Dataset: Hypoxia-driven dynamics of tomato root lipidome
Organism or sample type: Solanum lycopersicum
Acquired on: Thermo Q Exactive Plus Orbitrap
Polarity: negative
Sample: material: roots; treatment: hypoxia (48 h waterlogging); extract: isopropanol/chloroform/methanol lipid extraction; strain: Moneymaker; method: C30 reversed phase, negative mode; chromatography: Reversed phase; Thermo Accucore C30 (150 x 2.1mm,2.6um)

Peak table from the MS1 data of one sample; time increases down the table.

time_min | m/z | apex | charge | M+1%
27.04 | 219.878 | 4.9e5 | - | -
27.04 | 216.879 | 4.6e5 | - | -
27.04 | 154.973 | 4.4e5 | - | -
27.04 | 170.832 | 3.7e5 | - | -
27.04 | 165.836 | 3.7e5 | - | -
27.04 | 224.880 | 3.4e5 | - | -
27.04 | 163.839 | 3.1e5 | - | -
27.04 | 264.934 | 1.9e5 | - | -
27.04 | 156.894 | 1.9e5 | - | -
27.04 | 241.856 | 1.9e5 | - | -
27.04 | 159.893 | 1.8e5 | - | -
27.04 | 172.829 | 1.8e5 | - | -
27.04 | 189.888 | 1.3e5 | - | -
27.04 | 186.887 | 1.3e5 | - | -
27.04 | 293.049 | 1.1e5 | - | -
27.04 | 129.975 | 6.8e4 | - | -
27.04 | 131.875 | 5.4e4 | - | -
27.07 | 139.907 | 7.1e4 | - | -
27.09 | 239.060 | 2.8e5 | - | -
27.09 | 313.079 | 1.7e5 | - | -
27.09 | 165.040 | 1.5e5 | - | -
27.09 | 223.028 | 8.6e4 | - | -
27.18 | 915.730 | 3.6e5 | 1 | 58
27.20 | 157.900 | 6.2e4 | - | -
27.23 | 929.746 | 1.6e5 | - | -
27.26 | 224.880 | 2.8e5 | - | -
27.26 | 218.877 | 2.7e5 | - | -
27.26 | 239.060 | 2.0e5 | - | -
27.26 | 313.079 | 1.5e5 | - | -
27.26 | 407.169 | 1.4e5 | - | -
27.26 | 293.049 | 8.3e4 | - | -
27.28 | 264.934 | 1.2e5 | - | -
27.28 | 320.060 | 9.9e4 | - | -
27.28 | 797.703 | 6.2e4 | - | -
27.34 | 941.745 | 5.1e5 | 1 | 60
27.37 | 103.039 | 2.4e5 | - | -
27.37 | 112.980 | 2.2e5 | - | -
27.37 | 929.746 | 1.7e5 | - | -
27.37 | 112.998 | 8.9e4 | - | -
27.39 | 723.666 | 7.5e4 | - | -
27.42 | 112.945 | 2.2e5 | - | -
27.50 | 154.973 | 4.4e5 | - | -
27.50 | 195.024 | 3.0e5 | - | -
27.50 | 929.746 | 2.4e5 | 1 | 55
27.50 | 248.849 | 1.6e5 | - | -
27.50 | 264.935 | 1.5e5 | - | -
27.50 | 172.829 | 1.5e5 | - | -
27.50 | 127.036 | 7.1e4 | - | -
27.53 | 249.964 | 4.3e5 | 1 | 18
27.53 | 239.060 | 2.2e5 | - | -
27.53 | 112.946 | 1.9e5 | - | -
27.53 | 313.079 | 1.7e5 | - | -
27.53 | 165.040 | 1.3e5 | - | -
27.53 | 170.943 | 6.9e4 | - | -
27.56 | 223.028 | 7.2e4 | - | -
27.64 | 227.982 | 6.7e4 | - | -
27.66 | 955.761 | 4.8e5 | 1 | 73
27.69 | 286.027 | 5.2e4 | - | -
27.72 | 384.935 | 1.5e5 | - | -
27.83 | 943.761 | 4.3e5 | 1 | 64
27.88 | 957.777 | 4.0e5 | 1 | 80
27.91 | 112.998 | 7.4e4 | - | -
27.96 | 969.777 | 5.2e5 | 1 | 63
27.99 | 112.980 | 2.5e5 | - | -
28.02 | 319.873 | 1.3e5 | - | -
28.02 | 177.040 | 5.0e4 | - | -
28.04 | 112.946 | 1.4e5 | - | -
28.04 | 321.870 | 5.3e4 | - | -
28.10 | 174.828 | 6.0e4 | - | -
28.13 | 983.792 | 1.7e5 | 1 | 59
28.13 | 112.997 | 7.6e4 | - | -
28.21 | 113.024 | 1.0e5 | - | -
28.29 | 112.980 | 2.4e5 | - | -
28.29 | 112.945 | 2.2e5 | - | -
28.29 | 112.998 | 7.4e4 | - | -
28.32 | 248.972 | 6.7e4 | - | -
28.32 | 643.179 | 5.4e4 | - | -
28.37 | 997.808 | 1.2e5 | 1 | 69
28.37 | 162.887 | 4.8e4 | - | -
28.40 | 280.898 | 2.4e5 | - | -
28.40 | 212.845 | 6.6e4 | - | -
28.42 | 113.023 | 2.7e5 | - | -
28.42 | 985.808 | 1.7e5 | 1 | 80
28.45 | 112.945 | 2.0e5 | - | -
28.45 | 249.089 | 5.6e4 | - | -
28.45 | 243.953 | 4.9e4 | - | -
28.56 | 355.074 | 7.7e4 | - | -
28.59 | 248.947 | 8.0e4 | - | -
28.59 | 477.162 | 5.6e4 | - | -
28.59 | 248.950 | 5.0e4 | - | -
28.61 | 248.834 | 5.8e4 | - | -
28.67 | 408.172 | 5.6e4 | - | -
28.69 | 767.729 | 3.1e5 | 1 | 60
28.69 | 113.024 | 2.8e5 | - | -
28.69 | 112.980 | 2.3e5 | - | -
28.69 | 146.922 | 7.0e4 | - | -
28.72 | 112.998 | 8.4e4 | - | -
28.75 | 294.950 | 1.8e5 | - | -
28.80 | 146.922 | 5.9e4 | - | -
28.83 | 112.945 | 2.2e5 | - | -
28.86 | 287.866 | 4.0e5 | - | -
28.86 | 479.162 | 8.9e4 | - | -
28.86 | 234.924 | 7.0e4 | - | -
28.88 | 195.024 | 4.9e5 | - | -
28.88 | 288.865 | 3.9e5 | - | -
28.88 | 284.867 | 3.5e5 | - | -
28.88 | 781.745 | 3.5e5 | 1 | 65
28.88 | 286.865 | 2.4e5 | - | -
28.88 | 289.866 | 2.2e5 | - | -
28.88 | 228.906 | 1.3e5 | - | -
28.88 | 196.878 | 1.2e5 | - | -
28.88 | 213.910 | 1.0e5 | - | -
28.88 | 293.049 | 1.0e5 | - | -
28.88 | 212.845 | 1.0e5 | - | -
28.88 | 256.875 | 9.8e4 | - | -
28.88 | 252.877 | 8.6e4 | - | -
28.88 | 194.878 | 8.0e4 | - | -
28.88 | 190.880 | 6.7e4 | - | -
28.88 | 272.020 | 6.2e4 | - | -
28.88 | 285.032 | 6.0e4 | - | -
28.88 | 260.878 | 5.8e4 | - | -
28.88 | 192.878 | 5.4e4 | - | -
28.88 | 161.889 | 4.9e4 | - | -
28.91 | 158.892 | 8.2e4 | - | -
28.91 | 255.876 | 7.6e4 | - | -
28.91 | 193.879 | 7.3e4 | - | -
28.91 | 164.888 | 6.4e4 | - | -
28.96 | 146.922 | 6.4e4 | - | -
28.96 | 257.876 | 5.4e4 | - | -
28.96 | 248.830 | 5.4e4 | - | -
28.96 | 198.880 | 5.0e4 | - | -
29.02 | 314.097 | 1.3e5 | - | -
29.02 | 129.975 | 1.1e5 | - | -
29.07 | 113.023 | 2.7e5 | - | -
29.07 | 481.162 | 1.1e5 | - | -
29.07 | 112.997 | 7.2e4 | - | -
29.13 | 146.965 | 1.6e5 | - | -
29.13 | 255.822 | 1.3e5 | - | -
29.13 | 250.965 | 1.2e5 | - | -
29.13 | 127.036 | 7.0e4 | - | -
29.13 | 249.087 | 6.0e4 | - | -
29.13 | 146.922 | 5.9e4 | - | -
29.15 | 170.943 | 1.5e5 | - | -
29.15 | 286.027 | 8.7e4 | - | -
29.15 | 224.999 | 5.1e4 | - | -
29.15 | 194.883 | 4.8e4 | - | -
29.18 | 144.027 | 1.3e5 | - | -
29.21 | 113.024 | 2.7e5 | - | -
29.24 | 112.980 | 2.6e5 | - | -
29.26 | 809.777 | 2.1e5 | 1 | 51
29.26 | 216.848 | 1.3e5 | - | -
29.29 | 292.868 | 2.5e5 | - | -
29.29 | 194.853 | 5.7e4 | - | -
29.32 | 258.876 | 1.2e5 | - | -
29.32 | 520.910 | 6.1e4 | - | -
29.32 | 172.940 | 5.4e4 | - | -
29.34 | 112.946 | 2.0e5 | - | -
29.43 | 254.875 | 5.0e4 | - | -
29.48 | 248.971 | 5.1e4 | - | -
29.56 | 112.998 | 8.3e4 | - | -
29.59 | 138.019 | 4.2e5 | - | -
29.61 | 837.807 | 3.6e5 | 1 | 58
29.64 | 137.023 | 1.9e5 | - | -
29.64 | 112.997 | 6.4e4 | - | -
29.64 | 105.018 | 5.1e4 | - | -
29.67 | 206.850 | 4.9e5 | - | -
29.67 | 112.980 | 2.4e5 | - | -
29.70 | 113.023 | 2.8e5 | - | -
29.72 | 519.172 | 6.3e4 | - | -
29.72 | 179.856 | 5.3e4 | - | -
29.75 | 211.850 | 2.8e5 | - | -
29.80 | 214.851 | 3.3e5 | - | -
29.83 | 257.819 | 1.3e5 | - | -
29.86 | 214.846 | 2.7e5 | - | -
29.86 | 416.228 | 2.5e5 | - | -
29.86 | 177.859 | 1.8e5 | - | -
29.86 | 509.494 | 6.9e4 | - | -
29.86 | 259.816 | 6.6e4 | - | -
29.88 | 210.848 | 5.2e5 | - | -
29.88 | 208.848 | 3.8e5 | - | -
29.88 | 211.846 | 9.7e4 | - | -
29.88 | 112.998 | 6.7e4 | - | -
29.91 | 176.858 | 1.3e5 | - | -
29.91 | 213.847 | 1.1e5 | - | -
29.91 | 865.838 | 1.0e5 | - | -
29.91 | 151.039 | 6.5e4 | - | -
29.91 | 158.892 | 5.2e4 | - | -
29.94 | 180.859 | 2.4e5 | - | -
29.97 | 113.023 | 2.8e5 | - | -
29.97 | 178.858 | 1.9e5 | - | -
29.97 | 222.044 | 5.9e4 | - | -
29.97 | 193.086 | 5.3e4 | - | -
29.99 | 182.861 | 1.1e5 | - | -
29.99 | 182.856 | 8.8e4 | - | -
29.99 | 119.946 | 7.1e4 | - | -
29.99 | 190.855 | 5.8e4 | - | -
29.99 | 523.510 | 5.6e4 | - | -
30.02 | 174.860 | 1.7e5 | - | -
30.02 | 179.860 | 1.0e5 | - | -
30.02 | 295.182 | 8.7e4 | - | -
30.02 | 425.400 | 6.8e4 | - | -
30.02 | 369.199 | 4.8e4 | - | -
30.05 | 371.224 | 4.1e5 | - | -
30.05 | 453.432 | 8.2e4 | - | -
30.05 | 180.855 | 5.7e4 | - | -
30.05 | 395.998 | 5.7e4 | - | -
30.07 | 481.463 | 9.2e4 | - | -
30.07 | 212.845 | 8.8e4 | - | -
30.07 | 112.998 | 7.0e4 | - | -
30.13 | 233.166 | 6.7e4 | - | -
30.13 | 339.200 | 5.3e4 | - | -
30.13 | 405.195 | 4.8e4 | - | -
30.16 | 467.447 | 9.0e4 | - | -
30.18 | 495.479 | 6.9e4 | - | -
30.21 | 209.849 | 5.1e5 | - | -
30.21 | 395.166 | 1.4e5 | - | -
30.21 | 196.854 | 8.1e4 | - | -
30.21 | 369.243 | 6.9e4 | - | -
30.21 | 193.854 | 5.6e4 | - | -
30.21 | 397.369 | 5.6e4 | - | -
30.21 | 339.254 | 5.1e4 | - | -
30.24 | 300.920 | 6.9e4 | - | -
30.24 | 261.134 | 6.1e4 | - | -
30.24 | 158.892 | 5.5e4 | - | -
30.26 | 359.190 | 3.1e5 | - | -
30.26 | 313.239 | 1.6e5 | - | -
30.26 | 112.998 | 7.2e4 | - | -
30.32 | 112.980 | 2.1e5 | - | -
30.34 | 160.841 | 2.0e5 | - | -
30.34 | 112.946 | 1.6e5 | - | -
30.34 | 369.194 | 6.5e4 | - | -
30.37 | 193.815 | 3.0e5 | - | -
30.37 | 537.525 | 5.7e4 | - | -
30.40 | 138.018 | 4.6e5 | - | -
30.40 | 198.808 | 1.6e5 | - | -
30.43 | 200.805 | 7.6e4 | - | -
30.48 | 181.837 | 4.8e5 | - | -
30.48 | 121.028 | 3.7e5 | - | -
30.48 | 112.981 | 2.3e5 | - | -
30.48 | 397.163 | 1.0e5 | - | -
30.48 | 422.186 | 1.0e5 | - | -
30.48 | 372.227 | 6.3e4 | - | -
30.48 | 241.758 | 5.9e4 | - | -
30.48 | 351.197 | 5.6e4 | - | -
30.51 | 112.998 | 7.3e4 | - | -
30.53 | 162.838 | 2.2e5 | - | -
30.56 | 112.946 | 1.8e5 | - | -
30.56 | 113.024 | 1.5e5 | - | -
30.56 | 165.978 | 5.2e4 | - | -
30.59 | 385.266 | 6.9e4 | - | -
30.59 | 137.034 | 6.7e4 | - | -
30.59 | 180.066 | 5.5e4 | - | -
30.59 | 164.034 | 4.9e4 | - | -
30.61 | 164.835 | 6.9e4 | - | -
30.61 | 187.133 | 5.6e4 | - | -
30.61 | 243.755 | 4.9e4 | - | -
30.64 | 439.416 | 8.0e4 | 1 | 29
30.64 | 158.892 | 6.3e4 | - | -
30.67 | 183.834 | 1.7e5 | - | -
30.67 | 165.018 | 1.0e5 | - | -
30.67 | 203.799 | 6.0e4 | - | -
30.69 | 361.187 | 1.2e5 | - | -
30.69 | 325.185 | 7.3e4 | - | -
30.72 | 386.209 | 7.6e4 | - | -
30.78 | 183.065 | 8.2e4 | - | -
30.78 | 125.023 | 8.1e4 | - | -
30.78 | 112.998 | 7.7e4 | - | -
30.80 | 138.018 | 4.5e5 | - | -
30.80 | 116.920 | 2.1e5 | - | -
30.80 | 112.972 | 4.7e4 | - | -
30.83 | 220.814 | 2.8e5 | - | -
30.83 | 211.846 | 6.2e4 | - | -
30.83 | 179.055 | 4.9e4 | - | -
30.86 | 218.817 | 2.9e5 | - | -
30.91 | 215.128 | 5.5e4 | - | -
30.96 | 158.892 | 5.5e4 | - | -
30.99 | 137.023 | 2.1e5 | - | -
30.99 | 176.912 | 1.8e5 | - | -
30.99 | 360.193 | 8.0e4 | - | -
30.99 | 411.385 | 4.8e4 | - | -
31.02 | 113.023 | 2.9e5 | - | -
31.02 | 311.169 | 7.5e4 | - | -
31.02 | 208.142 | 6.5e4 | - | -
31.07 | 427.285 | 6.0e4 | - | -
31.10 | 113.024 | 2.9e5 | - | -
31.10 | 112.981 | 2.6e5 | - | -
31.10 | 277.821 | 2.0e5 | - | -
31.10 | 112.998 | 7.4e4 | - | -
31.13 | 159.029 | 6.0e4 | - | -
31.15 | 112.980 | 2.5e5 | - | -
31.15 | 112.946 | 2.3e5 | - | -
31.15 | 229.937 | 5.2e4 | - | -
31.18 | 222.811 | 1.1e5 | - | -
31.21 | 369.243 | 5.5e4 | - | -
31.21 | 187.060 | 5.3e4 | - | -
31.23 | 367.907 | 1.9e5 | - | -
31.26 | 299.919 | 5.1e5 | - | -
31.26 | 309.207 | 8.1e4 | - | -
31.26 | 163.112 | 7.4e4 | - | -
31.29 | 242.082 | 8.7e4 | - | -
31.31 | 271.832 | 4.8e4 | - | -
31.37 | 138.018 | 4.4e5 | - | -
31.37 | 113.024 | 1.5e5 | - | -
31.42 | 112.980 | 2.6e5 | - | -
31.42 | 112.945 | 2.5e5 | - | -
31.42 | 232.986 | 2.2e5 | - | -
31.45 | 384.263 | 3.3e5 | - | -
31.45 | 152.034 | 1.5e5 | - | -
31.45 | 257.857 | 7.3e4 | - | -
31.45 | 158.892 | 6.8e4 | - | -
31.45 | 521.437 | 4.8e4 | - | -
31.48 | 112.998 | 7.6e4 | - | -
31.50 | 113.023 | 3.0e5 | - | -
31.53 | 210.077 | 4.8e4 | - | -
31.56 | 223.046 | 8.0e4 | - | -
31.56 | 339.254 | 5.4e4 | - | -
31.56 | 297.925 | 4.9e4 | - | -
31.59 | 134.046 | 6.8e4 | - | -
31.61 | 123.007 | 6.1e4 | - | -
31.64 | 341.240 | 1.7e5 | - | -
31.64 | 162.019 | 1.4e5 | - | -
31.64 | 239.067 | 1.2e5 | - | -
31.64 | 139.003 | 1.0e5 | - | -
31.64 | 158.892 | 7.7e4 | - | -
31.64 | 127.002 | 5.6e4 | - | -
31.64 | 259.854 | 4.9e4 | - | -
31.69 | 299.866 | 5.1e4 | - | -
31.72 | 103.039 | 2.7e5 | - | -
31.75 | 112.946 | 1.9e5 | - | -
31.75 | 112.998 | 7.1e4 | - | -
31.77 | 112.981 | 2.8e5 | - | -
31.77 | 158.892 | 7.8e4 | - | -
31.80 | 114.018 | 5.1e4 | - | -
31.83 | 297.869 | 4.9e4 | - | -
31.91 | 211.846 | 5.5e4 | - | -
31.91 | 369.243 | 5.3e4 | - | -
31.96 | 113.024 | 2.3e5 | - | -
31.96 | 407.169 | 2.3e5 | - | -
31.96 | 112.998 | 9.4e4 | - | -
31.96 | 459.291 | 6.2e4 | - | -
31.99 | 228.982 | 5.6e4 | - | -
32.02 | 112.980 | 2.6e5 | - | -
32.04 | 197.081 | 6.5e4 | - | -
32.04 | 583.530 | 5.8e4 | - | -
32.04 | 115.002 | 5.6e4 | - | -
32.04 | 112.992 | 5.2e4 | - | -
32.10 | 112.980 | 2.9e5 | - | -
32.13 | 113.023 | 3.6e5 | - | -
32.15 | 167.070 | 6.6e4 | - | -
32.18 | 139.006 | 7.9e4 | - | -
32.26 | 176.912 | 8.7e4 | - | -
32.31 | 113.023 | 3.5e5 | - | -
32.34 | 242.176 | 4.9e4 | - | -
32.37 | 194.082 | 3.8e5 | - | -
32.37 | 207.836 | 1.9e5 | - | -
32.37 | 500.202 | 8.8e4 | - | -
32.40 | 113.022 | 2.7e5 | - | -
32.40 | 145.086 | 2.0e5 | - | -
32.45 | 368.962 | 8.0e4 | - | -
32.45 | 354.216 | 7.8e4 | - | -
32.53 | 158.892 | 1.0e5 | - | -
32.56 | 112.945 | 2.7e5 | - | -
32.56 | 311.223 | 4.8e4 | - | -
32.58 | 113.023 | 3.5e5 | - | -
32.64 | 152.995 | 5.5e4 | - | -
32.69 | 138.018 | 4.7e5 | - | -
32.69 | 124.990 | 1.4e5 | - | -
32.69 | 630.304 | 5.1e4 | - | -
32.72 | 201.076 | 7.8e4 | - | -
32.75 | 112.980 | 3.0e5 | - | -
32.77 | 205.839 | 2.0e5 | - | -
32.77 | 144.066 | 1.7e5 | - | -
32.83 | 112.945 | 2.8e5 | - | -
32.83 | 327.254 | 4.9e4 | - | -
32.85 | 128.034 | 9.1e4 | - | -
32.85 | 112.972 | 5.7e4 | - | -
32.91 | 113.023 | 3.3e5 | - | -
32.99 | 158.892 | 8.4e4 | - | -
32.99 | 408.172 | 6.1e4 | - | -
33.04 | 499.436 | 6.7e4 | - | -
33.12 | 112.981 | 2.9e5 | - | -
33.12 | 227.982 | 1.8e5 | - | -
33.12 | 112.998 | 8.0e4 | - | -
33.18 | 113.024 | 1.8e5 | - | -
33.21 | 112.946 | 2.7e5 | - | -
33.23 | 158.892 | 8.0e4 | - | -
33.23 | 112.972 | 5.1e4 | - | -
33.26 | 229.144 | 4.7e4 | - | -
33.40 | 155.034 | 6.5e4 | - | -
33.42 | 112.998 | 7.5e4 | - | -
33.45 | 158.892 | 1.0e5 | - | -
33.45 | 147.065 | 5.3e4 | - | -
33.48 | 113.023 | 3.4e5 | - | -
33.58 | 413.897 | 9.0e4 | - | -
33.58 | 225.897 | 6.1e4 | - | -
33.67 | 439.212 | 5.3e4 | - | -
33.69 | 112.980 | 2.9e5 | - | -
33.69 | 483.212 | 1.6e5 | - | -
33.72 | 113.023 | 3.1e5 | - | -
33.72 | 158.892 | 8.3e4 | - | -
